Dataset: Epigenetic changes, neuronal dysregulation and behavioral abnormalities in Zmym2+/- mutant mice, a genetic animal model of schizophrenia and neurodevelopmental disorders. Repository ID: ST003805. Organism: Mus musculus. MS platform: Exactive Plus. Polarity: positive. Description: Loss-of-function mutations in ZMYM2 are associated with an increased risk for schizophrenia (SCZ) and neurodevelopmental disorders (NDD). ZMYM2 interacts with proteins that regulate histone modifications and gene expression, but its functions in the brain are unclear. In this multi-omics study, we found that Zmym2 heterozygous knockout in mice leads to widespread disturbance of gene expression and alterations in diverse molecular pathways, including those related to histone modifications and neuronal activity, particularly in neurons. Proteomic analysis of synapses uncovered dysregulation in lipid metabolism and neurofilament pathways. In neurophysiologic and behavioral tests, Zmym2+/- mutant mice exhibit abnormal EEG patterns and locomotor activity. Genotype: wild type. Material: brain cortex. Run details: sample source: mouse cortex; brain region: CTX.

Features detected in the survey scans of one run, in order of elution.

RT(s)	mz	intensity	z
577	815.713	1.4e5	-
577	498.452	1.1e5	-
577	740.604	9.8e4	-
577	674.557	9.4e4	-
577	456.369	9.2e4	-
577	416.374	8.9e4	-
577	484.437	8.3e4	-
577	591.497	8.1e4	-
577	745.640	7.2e4	-
577	388.255	7.2e4	-
577	624.642	4.0e5	1
577	862.558	7.9e4	-
578	774.539	6.8e5	1
578	859.519	1.6e5	-
578	842.527	1.2e5	-
578	668.349	1.1e5	-
578	628.604	2.9e5	1
578	748.587	2.1e5	1
578	797.625	1.6e5	-
578	768.525	1.5e5	1
578	630.581	1.4e5	1
578	397.332	1.3e5	-
578	330.301	1.2e5	-
578	807.574	1.2e5	-
578	559.514	1.0e5	-
578	612.484	8.9e4	-
578	226.181	8.0e4	-
578	604.604	7.4e4	-
578	608.599	3.4e5	1
578	794.606	2.0e5	1
578	531.409	1.7e5	-
578	589.556	1.3e5	-
578	428.373	1.3e5	-
578	414.358	1.1e5	-
578	590.588	1.1e5	-
578	540.427	1.1e5	-
578	457.272	8.0e4	-
578	425.327	7.6e4	-
578	393.337	7.2e4	-
579	484.400	1.4e5	-
579	377.269	9.6e4	-
579	453.358	7.9e4	-
579	726.624	1.1e5	-
579	444.369	9.7e4	-
579	640.515	9.3e4	-
579	627.576	9.1e4	-
579	836.509	9.0e4	-
579	828.649	2.9e5	1
579	796.621	2.8e5	-
579	637.306	1.4e5	-
579	472.400	1.1e5	-
579	754.620	1.0e5	-
579	500.432	9.1e4	-
579	570.510	7.4e4	-
579	841.652	5.6e5	-
579	666.640	1.4e5	-
579	894.634	9.4e4	-
579	584.489	9.3e4	-
579	917.643	8.8e4	-
579	388.343	8.7e4	-
579	551.505	7.6e4	-
579	329.269	7.6e4	-
579	379.321	7.2e4	-
580	824.555	6.7e5	-
580	794.677	4.5e5	1
580	818.539	2.4e5	1
580	586.577	1.1e5	-
580	892.543	1.0e5	-
580	638.609	9.7e4	-
580	355.285	9.3e4	-
580	712.608	7.6e4	-
580	819.695	6.3e5	1
580	648.629	4.2e5	1
580	688.589	2.7e5	1
580	868.735	1.6e5	1
580	456.405	1.2e5	-
580	467.374	1.1e5	-
580	900.652	9.4e4	-
580	626.500	9.1e4	-
580	799.565	9.0e4	2
580	722.510	8.3e4	-
580	343.285	8.1e4	-
580	716.604	7.7e4	-
580	407.353	7.4e4	-
580	455.374	7.2e4	-
580	630.619	3.8e5	1
580	742.620	2.2e5	-
580	470.385	1.3e5	-
580	514.411	1.2e5	-
580	582.510	1.1e5	-
580	282.280	1.1e5	-
580	411.384	8.3e4	-
580	286.274	8.0e4	-
580	367.321	7.6e4	-
580	344.299	7.6e4	-
580	246.207	7.2e4	-
580	710.474	2.9e5	1
580	555.536	2.6e5	1
580	654.333	2.5e5	-
580	728.605	2.3e5	1
580	383.316	1.5e5	-
580	568.458	1.0e5	-
580	852.690	9.5e4	-
580	598.469	9.1e4	-
580	815.112	8.7e4	-
580	626.536	8.2e4	-
580	528.463	7.3e4	-
581	825.558	3.9e5	-
581	851.641	1.2e5	-
581	283.264	1.2e5	-
581	577.518	1.1e5	-
581	886.525	1.0e5	-
581	568.495	9.7e4	-
581	874.675	9.4e4	-
581	584.526	9.0e4	-
581	269.248	8.8e4	-
581	427.379	7.9e4	-
581	348.311	7.7e4	-
581	839.670	2.7e5	-
581	845.719	2.4e5	1
581	542.443	1.3e5	-
581	652.625	1.2e5	-
581	537.489	1.1e5	-
581	297.279	1.1e5	-
581	909.533	1.1e5	-
581	500.395	9.5e4	-
581	365.305	9.4e4	-
581	634.614	2.6e5	1
581	397.368	9.8e4	-
581	514.448	8.6e4	-
581	784.614	4.3e5	1
581	404.237	1.8e5	-
581	772.665	1.3e5	-
581	596.526	9.6e4	-
581	921.637	9.1e4	-
581	532.441	8.4e4	-
581	372.320	7.9e4	-
582	302.269	1.5e5	-
582	512.432	1.5e5	-
582	540.463	1.2e5	-
582	582.474	8.9e4	-
582	299.259	8.3e4	-
582	576.536	8.0e4	-
582	852.633	5.5e5	1
582	745.638	8.9e4	-
582	810.285	8.1e4	-
582	818.594	5.4e5	1
582	740.604	7.7e4	-
582	269.212	7.6e4	-
583	826.572	4.8e5	1
583	846.600	2.1e5	1
583	451.452	1.6e5	-
583	547.400	1.0e5	-
583	584.453	8.2e4	-
583	784.582	7.9e4	-
583	868.580	7.8e4	-
583	888.646	3.8e5	-
583	798.638	2.1e5	1
583	858.527	1.1e5	-
583	671.551	9.2e4	-
583	241.217	7.2e4	-
583	665.592	4.1e5	-
583	444.405	8.4e4	-
583	678.604	3.1e5	1
583	237.222	8.0e4	-
583	239.149	7.7e4	-
584	820.598	8.6e4	-
584	862.675	7.1e5	1
584	804.653	2.9e5	1
584	800.654	2.7e5	-
584	889.649	2.4e5	1
584	793.615	2.4e5	1
584	840.692	2.3e5	1
584	849.664	2.2e5	-
584	878.641	2.0e5	-
584	685.518	1.5e5	1
584	597.546	1.0e5	-
584	666.596	1.0e5	-
584	854.604	9.8e4	-
584	655.600	8.7e4	-
584	635.502	5.5e5	1
584	923.609	4.2e5	1
584	796.586	3.6e5	1
584	759.606	1.8e5	-
584	828.586	1.5e5	-
584	468.478	1.4e5	-
584	762.638	1.1e5	-
584	812.546	9.2e4	-
584	626.500	8.0e4	-
584	906.619	1.4e5	-
584	848.554	8.9e4	-
584	833.608	7.1e4	-
585	800.555	2.6e5	1
585	894.630	8.5e4	1
585	610.505	7.5e4	-
585	622.539	7.3e4	-
585	498.453	7.2e4	-
585	879.646	7.1e4	-
585	240.269	9.8e4	-
585	925.615	8.8e4	-
